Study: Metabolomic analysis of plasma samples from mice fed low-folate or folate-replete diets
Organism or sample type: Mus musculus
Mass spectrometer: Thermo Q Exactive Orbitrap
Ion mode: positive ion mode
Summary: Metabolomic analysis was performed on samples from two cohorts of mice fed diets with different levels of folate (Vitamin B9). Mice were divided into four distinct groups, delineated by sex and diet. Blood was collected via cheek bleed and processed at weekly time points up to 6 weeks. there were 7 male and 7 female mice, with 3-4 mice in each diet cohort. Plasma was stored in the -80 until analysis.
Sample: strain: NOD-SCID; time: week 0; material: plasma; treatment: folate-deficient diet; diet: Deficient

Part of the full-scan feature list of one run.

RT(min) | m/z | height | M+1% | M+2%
5.96 | 85.028 | 3.2e6 | 4 | -
5.98 | 125.071 | 2.3e6 | - | -
6.00 | 204.113 | 2.5e6 | 9 | -
6.00 | 112.050 | 1.6e6 | - | -
6.02 | 130.086 | 4.8e6 | 7 | -
6.02 | 206.127 | 2.7e6 | - | -
6.04 | 271.140 | 6.8e6 | 11 | -
6.06 | 184.064 | 1.9e6 | - | -
6.08 | 124.087 | 4.1e6 | - | -
6.08 | 193.155 | 1.8e6 | - | -
6.10 | 92.110 | 9.3e6 | - | -
6.12 | 118.086 | 5.3e8 | 0 | -
6.12 | 137.046 | 9.7e7 | - | -
6.12 | 86.096 | 3.6e7 | 5 | -
6.12 | 128.071 | 2.6e6 | - | -
6.16 | 139.119 | 1.8e7 | - | -
6.17 | 291.070 | 1.4e7 | 12 | 1
6.17 | 92.110 | 8.4e6 | - | -
6.17 | 559.150 | 4.4e6 | - | -
6.17 | 118.090 | 3.9e6 | - | -
6.17 | 118.092 | 1.8e6 | - | -
6.19 | 128.071 | 7.0e6 | - | -
6.21 | 118.086 | 6.8e8 | 0 | -
6.21 | 137.046 | 1.0e8 | - | -
6.21 | 119.089 | 3.9e7 | 3 | -
6.21 | 269.088 | 1.4e7 | 12 | 2
6.21 | 235.165 | 5.6e6 | 12 | -
6.21 | 307.043 | 5.6e6 | 12 | 8
6.23 | 146.081 | 3.0e6 | 10 | -
6.27 | 198.087 | 7.2e6 | 10 | -
6.29 | 128.071 | 1.0e7 | 8 | -
6.29 | 141.066 | 3.3e6 | - | -
6.29 | 146.081 | 3.1e6 | 10 | -
6.29 | 100.076 | 2.8e6 | - | -
6.31 | 473.177 | 4.3e6 | 22 | -
6.33 | 111.044 | 3.4e6 | 7 | -
6.35 | 248.149 | 2.1e6 | 14 | -
6.39 | 150.058 | 7.1e7 | 0 | 5
6.39 | 133.032 | 3.4e7 | 6 | 5
6.39 | 104.053 | 1.0e7 | 6 | 4
6.39 | 118.065 | 3.3e6 | 14 | -
6.39 | 782.567 | 1.5e6 | - | -
6.41 | 156.072 | 2.9e7 | - | -
6.41 | 138.049 | 1.5e7 | - | -
6.41 | 227.079 | 6.8e6 | 13 | -
6.41 | 144.081 | 4.1e6 | 13 | -
6.41 | 759.570 | 4.0e6 | 60 | -
6.41 | 151.062 | 3.9e6 | 9 | 6
6.41 | 109.063 | 3.8e6 | - | -
6.41 | 102.055 | 1.6e6 | - | -
6.41 | 158.068 | 1.5e6 | - | -
6.43 | 188.071 | 1.6e8 | 12 | -
6.43 | 205.097 | 8.0e7 | 12 | 1
6.43 | 141.066 | 9.5e6 | 6 | 10
6.43 | 146.060 | 8.9e6 | 9 | -
6.43 | 123.055 | 4.9e6 | 8 | -
6.43 | 267.134 | 4.8e6 | 15 | -
6.43 | 159.092 | 4.7e6 | 11 | -
6.43 | 132.081 | 3.1e6 | 9 | -
6.43 | 409.186 | 2.1e6 | 23 | -
6.43 | 170.060 | 2.0e6 | - | -
6.45 | 118.065 | 3.5e6 | - | -
6.49 | 758.567 | 8.6e6 | - | -
6.49 | 820.265 | 1.8e6 | 52 | 15
6.53 | 86.096 | 3.1e6 | - | -
6.57 | 138.055 | 7.6e7 | 8 | -
6.59 | 125.071 | 2.2e6 | - | -
6.62 | 112.050 | 2.6e6 | - | -
6.62 | 130.050 | 1.6e6 | 9 | -
6.64 | 146.980 | 3.4e6 | - | -
6.68 | 189.087 | 2.5e6 | 7 | -
6.68 | 130.050 | 1.9e6 | 8 | -
6.70 | 112.051 | 4.0e6 | 5 | -
6.70 | 244.093 | 2.0e6 | 9 | -
6.74 | 150.058 | 4.8e6 | - | -
6.76 | 144.982 | 8.2e6 | - | -
6.76 | 233.915 | 2.1e6 | - | -
6.76 | 235.913 | 2.0e6 | - | -
6.76 | 95.060 | 1.6e6 | - | -
6.78 | 171.113 | 3.7e6 | - | -
6.78 | 125.071 | 2.3e6 | 9 | -
6.84 | 118.123 | 1.9e6 | 7 | -
6.84 | 204.134 | 1.5e6 | 11 | -
6.86 | 171.113 | 3.7e6 | 10 | -
6.88 | 139.050 | 1.4e8 | 7 | -
6.88 | 121.040 | 4.2e6 | 7 | -
6.88 | 114.055 | 2.4e6 | 5 | -
6.90 | 104.071 | 2.5e7 | - | -
6.90 | 125.071 | 2.3e6 | - | -
6.96 | 148.097 | 3.0e6 | 7 | -
6.96 | 267.059 | 2.5e6 | 11 | -
7.00 | 171.113 | 3.7e6 | - | -
7.00 | 160.097 | 2.6e6 | 8 | -
7.02 | 104.071 | 4.7e7 | 4 | -
7.06 | 72.081 | 8.9e6 | - | -
7.06 | 124.087 | 3.7e6 | - | -
7.08 | 124.100 | 2.3e6 | - | -
7.10 | 130.086 | 1.5e7 | 6 | -
7.16 | 261.144 | 2.5e6 | 11 | -
7.16 | 240.109 | 2.0e6 | 10 | -
7.18 | 77.091 | 5.7e6 | - | -
7.20 | 118.086 | 1.2e8 | 6 | -
7.20 | 72.081 | 3.3e7 | 5 | -
7.20 | 616.175 | 8.8e6 | 39 | 9
7.20 | 786.599 | 5.4e6 | 51 | 18
7.22 | 124.100 | 1.1e7 | - | -
7.22 | 733.254 | 2.9e6 | 47 | 13
7.22 | 927.240 | 2.1e6 | - | -
7.24 | 170.092 | 4.3e7 | 8 | -
7.24 | 77.091 | 5.6e6 | - | -
7.25 | 124.087 | 8.2e6 | 8 | -
7.29 | 227.139 | 4.9e6 | 12 | -
7.37 | 122.084 | 3.6e7 | - | -
7.39 | 116.073 | 2.4e6 | - | -
7.39 | 927.351 | 1.6e6 | - | -
7.39 | 121.081 | 1.5e6 | - | -
7.45 | 70.065 | 6.1e6 | 7 | -
7.45 | 731.239 | 3.5e6 | 46 | -
7.45 | 121.081 | 2.6e6 | - | -
7.45 | 116.066 | 1.6e6 | - | -
7.47 | 75.076 | 5.1e6 | - | -
7.49 | 116.071 | 2.4e8 | 0 | -
7.49 | 122.084 | 6.8e7 | - | -
7.49 | 117.074 | 1.4e7 | 2 | -
7.51 | 75.076 | 5.6e6 | - | -
7.53 | 160.097 | 2.0e6 | 9 | -
7.55 | 136.076 | 1.7e6 | - | -
7.61 | 158.154 | 1.5e7 | 10 | -
7.61 | 189.123 | 8.5e6 | 9 | -
7.61 | 968.584 | 3.2e6 | - | -
7.61 | 147.044 | 2.2e6 | - | -
7.63 | 968.472 | 2.7e6 | - | -
7.65 | 968.695 | 3.0e6 | - | -
7.69 | 147.044 | 3.6e6 | 10 | -
7.71 | 968.806 | 2.4e6 | - | -
7.71 | 127.076 | 1.9e6 | - | -
7.71 | 968.250 | 1.6e6 | 45 | -
7.71 | 219.134 | 1.5e6 | - | -
7.73 | 182.081 | 4.7e7 | 10 | 1
7.73 | 192.108 | 2.2e7 | - | -
7.73 | 136.076 | 2.1e7 | 8 | -
7.73 | 165.055 | 1.7e7 | 10 | -
7.73 | 145.100 | 8.2e6 | - | -
7.73 | 174.085 | 7.3e6 | - | -
7.73 | 123.044 | 6.7e6 | 9 | -
7.73 | 119.049 | 4.0e6 | 8 | -
7.75 | 143.082 | 8.5e6 | 7 | -
7.75 | 130.068 | 2.8e6 | - | -
7.75 | 229.155 | 2.3e6 | 10 | -
7.75 | 156.074 | 1.6e6 | - | -
7.77 | 968.917 | 1.8e6 | 16 | 72
7.79 | 873.228 | 2.1e6 | - | -
7.79 | 875.230 | 2.0e6 | - | -
7.81 | 970.475 | 3.4e6 | - | -
7.81 | 144.066 | 2.2e6 | - | -
7.82 | 875.430 | 1.7e6 | - | -
7.84 | 970.809 | 1.7e6 | - | -
7.86 | 970.364 | 2.6e6 | - | -
7.86 | 968.361 | 2.5e6 | - | -
7.86 | 875.030 | 1.6e6 | - | -
7.86 | 273.108 | 1.5e6 | 13 | -
7.88 | 161.092 | 5.7e6 | 13 | -
7.88 | 144.066 | 3.1e6 | 8 | -
7.88 | 162.104 | 2.6e6 | - | -
7.88 | 970.253 | 2.2e6 | 127 | -
7.90 | 875.130 | 2.6e6 | - | -
7.90 | 162.167 | 2.0e6 | - | -
7.92 | 873.528 | 6.0e6 | - | -
7.92 | 873.728 | 3.9e6 | - | -
7.92 | 970.698 | 2.6e6 | - | -
7.94 | 162.112 | 5.4e8 | 8 | 1
7.96 | 873.328 | 4.1e6 | - | -
7.96 | 124.087 | 2.3e6 | - | -
7.96 | 163.110 | 2.0e6 | - | -
7.96 | 873.928 | 2.0e6 | - | -
7.98 | 160.133 | 5.2e7 | 7 | 1
7.98 | 146.118 | 1.9e7 | 6 | -
7.98 | 875.530 | 1.8e6 | - | -
8.00 | 162.056 | 1.6e6 | - | -
8.02 | 873.428 | 4.1e6 | - | -
8.02 | 279.101 | 2.8e6 | 9 | -
8.04 | 144.982 | 5.7e6 | - | -
8.04 | 144.102 | 2.2e6 | - | -
8.04 | 875.331 | 2.2e6 | - | -
8.06 | 873.628 | 4.0e6 | - | -
8.10 | 873.828 | 2.2e6 | 16 | -
8.12 | 175.108 | 4.3e7 | 8 | 1
8.12 | 197.090 | 4.7e6 | 8 | -
8.14 | 112.076 | 2.0e6 | - | -
8.16 | 203.139 | 1.1e7 | 10 | -
8.22 | 146.980 | 2.4e6 | 5 | -
8.22 | 104.071 | 1.6e6 | - | -
8.24 | 173.092 | 2.1e6 | 8 | -
8.26 | 166.053 | 1.4e7 | 5 | 4
8.26 | 188.035 | 2.2e6 | - | -
8.26 | 149.027 | 1.8e6 | - | -
8.34 | 247.129 | 1.9e6 | 13 | -
8.38 | 234.077 | 1.2e7 | 7 | -
8.38 | 250.051 | 2.2e6 | 7 | -
8.38 | 229.129 | 2.1e6 | 9 | 5
8.40 | 168.077 | 2.2e6 | 9 | -
8.42 | 106.086 | 2.3e7 | 4 | -
8.42 | 88.076 | 2.2e6 | - | -
8.49 | 259.092 | 7.7e6 | 10 | -
8.49 | 90.055 | 2.4e6 | - | -
8.51 | 225.073 | 1.6e6 | 11 | -
8.53 | 241.129 | 2.6e6 | 10 | -
8.55 | 203.053 | 6.8e6 | 6 | -
8.57 | 174.087 | 2.7e6 | 9 | 6
8.59 | 134.081 | 1.7e6 | - | -
8.61 | 205.118 | 1.7e6 | 10 | -
8.63 | 187.108 | 1.7e6 | 8 | -
8.75 | 302.070 | 1.4e7 | - | -
8.75 | 301.074 | 3.4e6 | - | -
8.75 | 252.108 | 2.2e6 | 10 | -
8.75 | 385.149 | 1.7e6 | - | -
8.77 | 386.146 | 6.9e6 | 14 | 4
8.77 | 198.097 | 6.9e6 | 7 | -
8.77 | 180.087 | 3.0e6 | - | -
8.77 | 282.118 | 2.0e6 | 13 | -
8.79 | 212.095 | 1.5e8 | 8 | 5
8.81 | 307.026 | 5.4e6 | - | -
8.81 | 244.079 | 3.3e6 | - | -
8.83 | 203.053 | 3.4e7 | 7 | 1
8.83 | 234.077 | 1.2e7 | 6 | -
8.83 | 391.101 | 1.2e7 | - | -
8.83 | 74.060 | 6.3e6 | - | -
8.83 | 390.105 | 2.8e6 | - | -
8.83 | 286.139 | 2.3e6 | - | -
8.83 | 407.075 | 1.9e6 | - | -
8.84 | 120.065 | 4.3e7 | 5 | -
8.84 | 102.055 | 1.1e7 | 4 | -
8.84 | 125.076 | 7.6e6 | - | -
8.84 | 250.051 | 2.0e6 | - | -
8.86 | 107.065 | 1.8e6 | - | -
8.88 | 132.077 | 7.2e8 | - | -
8.88 | 110.071 | 2.2e7 | 6 | -
8.88 | 118.079 | 1.1e7 | - | -
8.88 | 90.055 | 9.1e6 | - | -
8.88 | 135.102 | 6.4e6 | - | -
8.90 | 156.077 | 1.7e8 | 7 | -
8.92 | 258.110 | 1.2e8 | 8 | 1
8.92 | 280.092 | 4.4e6 | - | -
8.92 | 132.036 | 3.8e6 | - | -
8.92 | 164.085 | 2.7e6 | - | -
8.94 | 178.059 | 2.7e6 | - | -
8.96 | 132.077 | 9.5e8 | 5 | -
8.96 | 133.074 | 1.0e7 | 7 | -
8.96 | 114.066 | 4.0e6 | - | -
8.96 | 343.164 | 2.6e6 | 15 | -
8.96 | 263.146 | 2.2e6 | - | -
8.98 | 157.074 | 2.0e6 | - | -
9.00 | 132.038 | 3.4e6 | - | -
9.02 | 165.088 | 5.4e7 | - | -
9.02 | 90.055 | 3.0e7 | 3 | -
9.02 | 132.081 | 5.3e6 | - | -
9.02 | 441.162 | 4.7e6 | 28 | -
9.06 | 129.066 | 6.8e6 | 6 | -
9.06 | 94.062 | 2.8e6 | - | -
9.06 | 86.060 | 1.9e6 | - | -
9.06 | 318.129 | 1.6e6 | - | -
9.08 | 132.066 | 3.6e7 | 5 | -
9.09 | 229.129 | 9.6e6 | 9 | -
9.09 | 217.129 | 1.8e6 | - | -
9.11 | 230.096 | 7.7e6 | 11 | 5
9.13 | 390.105 | 2.8e6 | - | -
9.13 | 281.029 | 2.0e6 | - | -
9.15 | 203.053 | 4.1e7 | 7 | 1
9.15 | 391.101 | 1.3e7 | 12 | 3
9.15 | 307.026 | 5.7e6 | 6 | -
9.15 | 616.175 | 3.5e6 | 36 | -
9.15 | 244.079 | 3.3e6 | - | -
9.17 | 386.145 | 3.3e6 | 16 | -
9.19 | 147.076 | 6.8e7 | - | -
9.19 | 309.129 | 3.5e6 | 12 | -
9.25 | 189.123 | 2.9e6 | - | -
9.27 | 169.058 | 1.8e7 | 6 | -
9.27 | 146.092 | 1.2e7 | 5 | -
9.27 | 229.118 | 6.2e6 | 11 | -
9.27 | 152.032 | 2.3e6 | - | -
9.27 | 130.045 | 1.9e6 | - | -
9.29 | 151.048 | 3.8e6 | - | -
9.29 | 130.044 | 1.9e6 | - | -
9.29 | 130.054 | 1.7e6 | - | -
9.31 | 225.123 | 6.8e6 | 13 | -
9.31 | 171.076 | 4.6e6 | 8 | -
9.31 | 185.032 | 1.6e6 | - | -
9.33 | 130.050 | 3.0e8 | 0 | 1
9.33 | 147.076 | 2.9e8 | 0 | 1
9.33 | 84.044 | 2.3e7 | 4 | -
9.33 | 131.053 | 1.7e7 | 11 | -
9.33 | 148.080 | 1.6e7 | 9 | -
9.33 | 101.071 | 7.5e6 | 4 | -
9.33 | 212.099 | 2.0e6 | - | -
9.38 | 130.046 | 1.9e6 | - | -
9.40 | 190.119 | 7.1e6 | 11 | -
9.40 | 173.092 | 2.9e6 | - | -
9.46 | 126.022 | 3.1e7 | 2 | 5
9.50 | 133.061 | 3.9e6 | - | -
9.52 | 176.103 | 1.8e6 | - | -
9.72 | 219.097 | 3.3e6 | 10 | -
9.75 | 234.077 | 6.5e6 | 7 | 5
9.75 | 250.051 | 1.8e6 | - | -
9.77 | 204.134 | 1.8e6 | - | -
9.77 | 76.039 | 1.6e6 | - | -
9.79 | 118.061 | 1.3e7 | 3 | -
9.79 | 106.050 | 6.8e6 | 3 | -
9.79 | 175.071 | 1.6e6 | - | -
9.81 | 110.057 | 1.8e6 | - | -
9.91 | 154.074 | 7.4e6 | - | -
9.91 | 148.060 | 5.4e6 | 5 | -
9.91 | 136.064 | 2.6e6 | - | -
9.93 | 176.103 | 9.9e7 | 7 | 1
9.93 | 198.085 | 3.0e7 | 7 | -
9.93 | 113.071 | 6.3e6 | 5 | -
9.93 | 214.059 | 3.7e6 | 7 | 9
9.95 | 159.076 | 1.3e8 | 7 | 1
9.95 | 184.073 | 1.1e7 | 6 | -
9.95 | 116.071 | 2.0e6 | - | -
9.95 | 115.087 | 1.7e6 | - | -
10.07 | 144.066 | 2.1e6 | - | -
10.09 | 162.076 | 3.6e6 | - | -
10.11 | 139.055 | 1.9e6 | - | -
10.23 | 104.107 | 3.5e7 | - | -
10.28 | 144.982 | 4.8e6 | - | -
10.28 | 146.980 | 2.0e6 | - | -
10.30 | 276.119 | 1.5e7 | 12 | 1
10.30 | 298.100 | 2.0e6 | 11 | -
10.32 | 104.107 | 7.0e7 | 5 | -
10.34 | 205.082 | 4.0e6 | 8 | -
10.34 | 212.043 | 2.5e6 | - | -
10.38 | 305.145 | 2.7e6 | 12 | -
10.64 | 241.031 | 3.4e6 | 7 | 9
10.64 | 250.051 | 1.8e6 | - | -
10.66 | 249.045 | 3.2e6 | - | -
10.72 | 276.155 | 5.1e6 | 12 | -
10.74 | 247.140 | 2.3e6 | 9 | 24
10.74 | 219.134 | 1.6e6 | - | -
10.76 | 262.103 | 1.9e6 | - | -
11.17 | 337.171 | 7.1e6 | 15 | 2
11.17 | 787.602 | 2.2e6 | - | -
11.19 | 760.581 | 1.7e6 | - | -
11.21 | 295.150 | 1.7e6 | 12 | -
11.31 | 175.144 | 5.5e6 | - | -
11.47 | 203.150 | 1.8e7 | 9 | -
11.49 | 221.149 | 2.7e6 | 10 | -
11.55 | 427.094 | 8.5e6 | 15 | 7
11.61 | 147.113 | 4.4e6 | 6 | -
11.65 | 304.161 | 1.2e7 | 12 | 1
11.65 | 370.073 | 1.9e6 | 13 | 8
11.69 | 276.155 | 3.9e6 | 12 | -
11.91 | 309.165 | 1.8e6 | 13 | -
12.03 | 234.077 | 3.2e6 | 7 | 5
12.05 | 613.158 | 1.8e6 | 24 | 10
12.23 | 189.160 | 7.4e6 | 9 | -
12.48 | 215.016 | 6.6e6 | 7 | -
12.50 | 160.076 | 1.8e6 | 10 | -
12.52 | 191.139 | 8.8e6 | 9 | -
12.60 | 133.097 | 1.7e7 | 6 | -
12.60 | 116.071 | 1.4e7 | 5 | -
12.60 | 115.087 | 3.6e6 | 6 | -
12.72 | 189.135 | 3.0e6 | 8 | -
12.74 | 137.071 | 3.4e6 | 8 | -
12.74 | 247.166 | 2.1e6 | 15 | -
12.87 | 372.216 | 1.6e6 | 16 | -
12.89 | 161.128 | 2.7e7 | 8 | 1
12.89 | 130.086 | 5.1e6 | 6 | -
13.19 | 234.077 | 2.6e6 | - | -
13.38 | 147.113 | 9.5e6 | - | -
13.54 | 191.077 | 1.6e6 | 7 | -
13.56 | 147.113 | 4.2e7 | 6 | -
13.56 | 84.081 | 3.2e6 | 6 | -
13.58 | 130.086 | 3.5e7 | 7 | 1
13.58 | 169.095 | 3.0e6 | - | -
13.60 | 137.103 | 2.7e6 | - | -
13.62 | 155.127 | 3.4e6 | - | -
14.10 | 158.092 | 2.4e6 | 8 | -
14.12 | 386.206 | 1.6e6 | 16 | 5
14.14 | 175.119 | 1.6e8 | 7 | -
14.14 | 185.127 | 1.8e7 | - | -
14.14 | 197.101 | 2.5e6 | - | -
14.14 | 176.116 | 2.4e6 | 23 | -
14.14 | 130.097 | 1.9e6 | 6 | -
16.71 | 212.095 | 4.3e7 | - | -
16.71 | 214.091 | 1.9e6 | - | -
17.30 | 250.051 | 2.2e6 | 8 | -
17.32 | 213.098 | 3.1e6 | 11 | -
17.71 | 234.077 | 6.7e6 | 9 | 1
17.71 | 144.982 | 2.3e6 | - | -
17.78 | 128.948 | 1.7e6 | - | -
17.86 | 548.865 | 1.7e6 | - | -
17.88 | 424.864 | 8.4e6 | 5 | 3
17.88 | 296.918 | 4.2e6 | - | -
17.88 | 530.829 | 3.9e6 | 6 | -
17.88 | 128.958 | 3.0e6 | - | -
17.88 | 213.146 | 1.8e6 | 17 | -
17.88 | 128.915 | 1.7e6 | - | -
17.90 | 446.846 | 2.0e7 | 6 | -
17.90 | 552.810 | 1.0e7 | 7 | 4
17.90 | 208.938 | 6.7e6 | 2 | -
